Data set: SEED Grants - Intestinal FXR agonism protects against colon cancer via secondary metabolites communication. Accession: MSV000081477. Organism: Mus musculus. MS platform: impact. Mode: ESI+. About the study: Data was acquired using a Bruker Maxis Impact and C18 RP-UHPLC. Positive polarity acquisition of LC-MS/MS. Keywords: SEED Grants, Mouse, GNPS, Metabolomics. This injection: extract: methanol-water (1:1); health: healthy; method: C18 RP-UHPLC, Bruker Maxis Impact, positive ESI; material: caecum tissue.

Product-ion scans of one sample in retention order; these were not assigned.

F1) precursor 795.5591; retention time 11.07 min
175.1324 Th, 284
233.1740 Th, 316
291.2148 Th, 142
313.2002 Th, 132
387.2340 Th, 137
496.3346 Th, 181
503.3214 Th, 159
583.3998 Th, 141
605.4017 Th, 165
612.4172 Th, 196
634.4254 Th, 167
641.9358 Th, 150
737.4937 Th, 179
782.2943 Th, 331
782.5348 Th, 586
793.0415 Th, 369
793.1457 Th, 140
793.2969 Th, 916
793.5477 Th, 1000
793.7924 Th, 480
794.0505 Th, 203
795.5513 Th, 212

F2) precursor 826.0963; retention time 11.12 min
115.0749 Th, 255
117.0918 Th, 297
175.1326 Th, 568
233.1774 Th, 591
291.2206 Th, 287
380.2486 Th, 163
389.2467 Th, 229
438.2906 Th, 182
505.3363 Th, 245
579.3742 Th, 165
621.4214 Th, 264
637.4075 Th, 196
728.5012 Th, 195
737.4985 Th, 196
782.0332 Th, 619
782.2867 Th, 408
782.5350 Th, 1000
782.7845 Th, 651
783.0430 Th, 317
783.2996 Th, 191
795.5367 Th, 190
796.5486 Th, 268

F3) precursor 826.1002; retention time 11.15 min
99.0829 Th, 140
115.0730 Th, 293
117.0939 Th, 259
175.1348 Th, 688
186.1234 Th, 140
233.1759 Th, 396
244.1676 Th, 167
292.2154 Th, 142
371.2393 Th, 145
389.2518 Th, 167
473.9716 Th, 155
505.3343 Th, 173
525.3611 Th, 167
621.4133 Th, 170
670.4481 Th, 139
679.4495 Th, 146
737.5019 Th, 147
782.0441 Th, 474
782.2909 Th, 615
782.5419 Th, 1000
782.7878 Th, 297
783.0370 Th, 321

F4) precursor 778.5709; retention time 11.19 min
117.0913 Th, 796
175.1331 Th, 1000
186.1243 Th, 533
233.1754 Th, 821
291.2183 Th, 438
389.2512 Th, 441
409.2666 Th, 554
438.2877 Th, 736
447.2936 Th, 871
467.3097 Th, 600
496.3281 Th, 718
505.3349 Th, 877
525.3531 Th, 849
554.3743 Th, 700
563.3765 Th, 803
583.3940 Th, 564
612.4155 Th, 521
621.4191 Th, 767
641.4346 Th, 489
670.4572 Th, 440
679.4614 Th, 762
737.5040 Th, 746

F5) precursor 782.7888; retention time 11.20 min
380.2466 Th, 520
409.2666 Th, 620
438.2889 Th, 611
447.2932 Th, 687
467.3084 Th, 1000
496.3291 Th, 901
505.3332 Th, 684
525.3494 Th, 619
525.8539 Th, 571
554.3735 Th, 831
554.8727 Th, 589
563.3769 Th, 585
583.3942 Th, 897
583.8938 Th, 549
612.4136 Th, 744
612.9147 Th, 593
641.4359 Th, 653
670.4562 Th, 560
679.4603 Th, 687
699.4762 Th, 577
737.5036 Th, 726
782.7900 Th, 814

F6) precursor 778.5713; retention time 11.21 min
117.0913 Th, 777
175.1325 Th, 1000
186.1238 Th, 610
233.1747 Th, 913
389.2524 Th, 499
409.2673 Th, 570
438.2880 Th, 772
447.2931 Th, 812
467.3096 Th, 707
496.3301 Th, 846
505.3355 Th, 826
525.3526 Th, 922
525.8526 Th, 482
554.3725 Th, 760
563.3783 Th, 699
583.3937 Th, 696
612.4158 Th, 589
612.9169 Th, 471
621.4190 Th, 749
670.4546 Th, 492
679.4628 Th, 657
737.5046 Th, 752

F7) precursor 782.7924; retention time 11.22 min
389.2510 Th, 495
409.2682 Th, 753
438.2882 Th, 727
447.2929 Th, 564
467.3081 Th, 863
496.3313 Th, 702
496.8324 Th, 523
505.3378 Th, 590
525.3503 Th, 663
554.3722 Th, 1000
554.8734 Th, 464
563.3755 Th, 559
583.3931 Th, 766
583.8961 Th, 553
612.4164 Th, 710
612.9129 Th, 587
621.4209 Th, 490
641.4342 Th, 784
670.4526 Th, 537
679.4615 Th, 501
737.5036 Th, 692
782.7875 Th, 636

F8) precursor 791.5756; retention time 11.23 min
117.0919 Th, 504
175.1314 Th, 842
186.1230 Th, 415
197.1150 Th, 273
233.1750 Th, 1000
291.2175 Th, 385
389.2536 Th, 379
429.2817 Th, 341
447.2963 Th, 491
467.3063 Th, 280
489.3276 Th, 306
496.3317 Th, 388
505.3364 Th, 348
554.3696 Th, 484
563.3743 Th, 526
564.3799 Th, 289
576.3857 Th, 268
583.8952 Th, 415
621.4182 Th, 613
679.4568 Th, 435
680.4590 Th, 310
737.5083 Th, 578

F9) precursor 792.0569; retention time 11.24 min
115.0764 Th, 480
117.0914 Th, 891
137.1082 Th, 434
175.1334 Th, 958
186.1226 Th, 459
215.1491 Th, 346
233.1758 Th, 1000
291.2159 Th, 354
389.2551 Th, 354
429.2828 Th, 308
447.2943 Th, 424
467.3081 Th, 297
496.3296 Th, 410
505.3432 Th, 620
525.3535 Th, 507
563.3738 Th, 532
583.3918 Th, 473
612.4161 Th, 346
621.4221 Th, 585
679.4622 Th, 368
737.5054 Th, 624
758.0148 Th, 296

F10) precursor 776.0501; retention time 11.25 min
115.0767 Th, 360
117.0915 Th, 716
157.1219 Th, 282
175.1325 Th, 1000
186.1241 Th, 369
233.1750 Th, 924
291.2180 Th, 441
389.2523 Th, 399
447.2919 Th, 726
467.3099 Th, 302
496.3320 Th, 339
505.3358 Th, 664
525.3544 Th, 323
554.3771 Th, 323
563.3797 Th, 588
583.3881 Th, 273
612.4114 Th, 271
621.4190 Th, 532
641.4362 Th, 315
679.4619 Th, 712
737.5065 Th, 534
738.5020 Th, 255

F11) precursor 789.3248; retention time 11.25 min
115.0742 Th, 367
117.0917 Th, 755
157.1239 Th, 366
175.1325 Th, 1000
215.1449 Th, 360
233.1734 Th, 839
291.2196 Th, 498
438.2881 Th, 371
447.2932 Th, 536
487.3239 Th, 292
496.3276 Th, 297
505.3360 Th, 589
525.3544 Th, 434
554.3755 Th, 346
563.3831 Th, 553
583.3964 Th, 353
612.4240 Th, 428
621.4242 Th, 701
641.4376 Th, 359
670.4584 Th, 353
679.4625 Th, 526
737.5058 Th, 692

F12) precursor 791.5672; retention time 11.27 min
115.0773 Th, 375
117.0904 Th, 670
175.1324 Th, 1000
233.1740 Th, 927
371.2400 Th, 296
380.2421 Th, 247
389.2486 Th, 404
409.2646 Th, 248
433.2811 Th, 300
447.2907 Th, 436
467.3100 Th, 362
496.3279 Th, 314
505.3349 Th, 337
525.3513 Th, 506
563.3739 Th, 430
612.4185 Th, 315
621.4171 Th, 454
641.4271 Th, 368
670.9554 Th, 313
679.4636 Th, 590
699.4750 Th, 284
737.5112 Th, 452
